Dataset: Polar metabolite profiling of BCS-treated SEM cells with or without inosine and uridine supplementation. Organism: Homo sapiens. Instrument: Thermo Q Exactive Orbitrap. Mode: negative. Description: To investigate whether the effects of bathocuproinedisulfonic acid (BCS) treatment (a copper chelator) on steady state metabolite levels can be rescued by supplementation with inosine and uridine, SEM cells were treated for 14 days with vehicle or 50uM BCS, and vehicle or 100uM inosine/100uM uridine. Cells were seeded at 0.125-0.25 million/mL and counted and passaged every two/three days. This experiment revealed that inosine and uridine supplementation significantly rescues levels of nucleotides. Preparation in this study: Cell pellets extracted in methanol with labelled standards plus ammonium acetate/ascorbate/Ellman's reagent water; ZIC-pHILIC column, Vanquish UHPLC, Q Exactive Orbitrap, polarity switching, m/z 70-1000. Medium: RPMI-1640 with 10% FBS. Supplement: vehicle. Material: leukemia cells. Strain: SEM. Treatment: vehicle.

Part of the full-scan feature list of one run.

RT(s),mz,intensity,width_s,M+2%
541,81.046,1.2e5,16,-
543,193.036,4.4e5,44,-
543,149.047,1.8e5,22,-
543,84.009,1.2e5,5,-
543,330.052,1.2e5,7,-
544,219.052,3.6e5,25,-
544,157.125,3.1e5,22,-
544,395.028,2.4e5,20,-
544,513.090,2.0e5,18,-
544,609.084,1.7e5,10,-
545,335.043,5.4e5,23,-
545,383.064,3.0e5,14,-
545,166.015,2.9e5,29,-
545,364.057,2.9e5,10,-
545,353.053,2.8e5,17,-
545,465.069,2.1e5,18,-
545,113.993,1.4e5,10,-
545,86.025,1.3e5,8,-
545,100.986,1.3e5,9,-
546,89.024,1.8e6,15,-
546,345.023,3.9e5,15,-
546,295.885,3.3e5,21,-
546,293.176,3.1e5,25,-
546,408.033,3.0e5,9,-
546,568.129,3.0e5,14,-
546,528.088,2.8e5,8,-
546,557.081,2.6e5,14,-
546,628.058,1.9e5,14,-
546,487.094,1.9e5,14,-
546,481.039,1.8e5,17,-
546,382.965,1.7e5,8,-
546,294.993,1.4e5,13,-
546,339.959,1.1e5,8,-
547,265.056,1.7e6,18,-
547,365.053,9.1e5,15,-
547,362.041,4.5e5,18,-
547,73.029,4.3e5,15,-
547,183.972,3.7e5,25,-
547,129.015,3.6e5,20,-
547,381.543,1.3e5,20,-
547,136.005,9.3e4,10,-
548,613.142,5.0e5,16,-
548,147.025,4.5e5,8,-
548,583.024,3.4e5,20,-
548,258.038,1.9e5,16,-
548,151.005,1.6e5,14,-
549,80.965,9.0e5,260,-
549,361.018,8.9e5,16,-
549,110.026,6.8e5,124,-
549,164.058,6.3e5,25,-
549,541.085,4.2e5,26,-
549,168.992,3.8e5,15,-
549,153.021,2.4e5,7,-
549,216.020,2.2e5,32,-
549,253.050,2.0e5,13,-
549,359.062,1.9e5,21,-
549,183.031,1.6e5,12,-
549,289.020,1.3e5,9,-
551,73.029,6.0e5,7,-
551,207.052,4.9e5,33,-
551,428.950,3.7e5,23,-
551,567.065,2.5e5,22,-
551,426.069,2.5e5,12,-
551,374.086,2.5e5,30,-
551,521.059,1.3e5,8,-
552,427.958,5.7e5,23,-
552,387.067,4.7e5,31,-
552,123.010,1.3e5,13,-
552,405.067,1.1e5,9,-
553,283.264,5.2e5,81,-
553,190.950,3.9e5,22,-
553,242.177,2.7e5,21,-
553,377.033,2.2e5,5,-
553,202.073,1.9e5,15,-
553,487.020,1.6e5,13,-
553,533.099,1.5e5,6,-
553,173.027,1.3e5,6,-
553,102.263,1.1e5,9,-
554,166.045,7.4e5,24,-
554,405.029,5.7e5,21,-
554,422.075,3.9e5,18,-
554,227.961,3.4e5,25,-
554,299.038,2.4e5,16,-
554,422.003,1.7e5,22,-
555,755.079,3.8e5,15,-
555,129.059,2.7e5,15,-
555,350.976,1.7e5,17,-
555,505.032,1.1e5,10,-
555,381.032,1.1e5,14,-
556,191.028,7.4e5,20,-
556,343.028,5.9e5,17,-
556,231.051,5.4e5,13,-
556,601.070,5.1e5,18,-
556,291.083,4.5e5,22,-
556,559.097,3.9e5,22,-
556,218.031,3.0e5,30,-
556,128.981,2.9e5,35,-
556,566.114,2.4e5,16,-
556,113.007,2.2e5,20,-
556,191.038,2.0e5,28,-
556,100.987,1.8e5,50,-
556,343.078,1.5e5,29,-
558,131.000,1.5e6,24,-
558,443.014,1.4e6,21,-
558,441.050,1.2e6,18,-
558,217.016,8.0e5,33,-
558,129.016,7.6e5,12,-
558,502.980,4.7e5,18,-
558,520.990,4.4e5,20,-
558,191.033,4.3e5,6,-
558,209.041,3.8e5,9,-
558,146.983,3.8e5,24,-
558,601.035,3.4e5,23,-
558,584.124,3.2e5,20,-
558,129.027,3.1e5,24,-
558,209.023,3.1e5,16,-
558,249.025,2.6e5,28,-
558,183.007,1.7e5,33,-
559,423.039,1.2e6,20,-
559,617.032,8.9e5,16,-
559,479.085,5.4e5,17,-
559,409.015,2.9e5,17,-
559,235.027,1.7e5,18,-
559,390.048,1.7e5,12,-
560,425.003,1.5e6,22,-
560,599.020,8.1e5,17,-
560,461.024,5.0e5,6,-
560,653.053,2.7e5,13,-
560,213.002,2.6e5,33,-
560,619.083,2.4e5,10,-
560,279.072,1.9e5,9,-
561,635.042,6.1e5,15,-
561,72.993,3.8e5,9,-
561,174.966,3.0e5,17,-
561,205.000,2.8e5,57,-
561,281.051,2.5e5,12,-
561,585.076,2.4e5,18,-
561,442.053,2.3e5,9,-
561,167.046,2.2e5,16,-
561,251.017,2.1e5,29,-
561,283.067,2.0e5,12,-
561,170.011,1.8e5,43,-
561,84.009,1.4e5,30,-
562,147.037,9.0e5,21,-
562,342.076,6.6e5,29,-
562,208.047,4.5e5,20,-
562,147.078,3.1e5,15,-
562,539.000,2.6e5,17,-
562,194.028,2.2e5,24,-
562,442.073,2.1e5,57,-
563,423.058,1.6e6,21,-
563,147.036,9.3e5,17,-
563,147.025,9.0e5,16,-
563,129.016,8.1e5,17,-
563,73.029,8.0e5,20,-
563,129.025,6.6e5,21,-
563,361.039,3.9e5,23,-
563,281.028,3.6e5,23,-
563,247.031,3.6e5,10,-
563,583.060,3.0e5,10,-
563,129.059,2.9e5,13,-
563,426.007,2.7e5,16,-
563,147.021,2.4e5,28,-
563,173.027,2.1e5,12,-
563,153.021,2.0e5,27,-
563,145.018,1.6e5,20,-
563,137.026,1.4e5,8,-
563,209.111,1.4e5,15,-
564,422.062,4.5e5,20,-
564,147.026,4.0e5,18,-
564,165.030,3.3e5,15,-
564,351.093,2.1e5,54,-
564,400.045,2.1e5,20,-
564,395.083,1.7e5,15,-
564,129.031,1.7e5,26,-
564,86.987,1.6e5,23,-
564,87.030,1.6e5,28,-
564,483.080,1.4e5,10,-
564,103.041,1.2e5,9,-
566,152.982,8.7e5,33,-
566,421.024,4.2e5,15,-
566,239.017,2.6e5,17,-
566,167.990,2.2e5,38,-
566,157.125,2.1e5,35,-
566,186.954,1.9e5,15,-
566,522.091,1.7e5,18,-
567,441.069,1.5e6,36,-
567,417.052,1.3e6,15,-
567,88.012,9.8e5,8,-
567,455.084,6.7e5,13,-
567,129.060,3.5e5,13,-
567,633.027,2.8e5,12,-
567,422.987,2.6e5,14,-
567,518.975,2.2e5,8,-
567,129.040,2.1e5,17,-
567,439.034,1.7e5,18,-
567,335.062,1.6e5,8,-
567,505.032,1.6e5,8,-
568,440.998,9.4e5,12,-
568,382.063,4.2e5,7,-
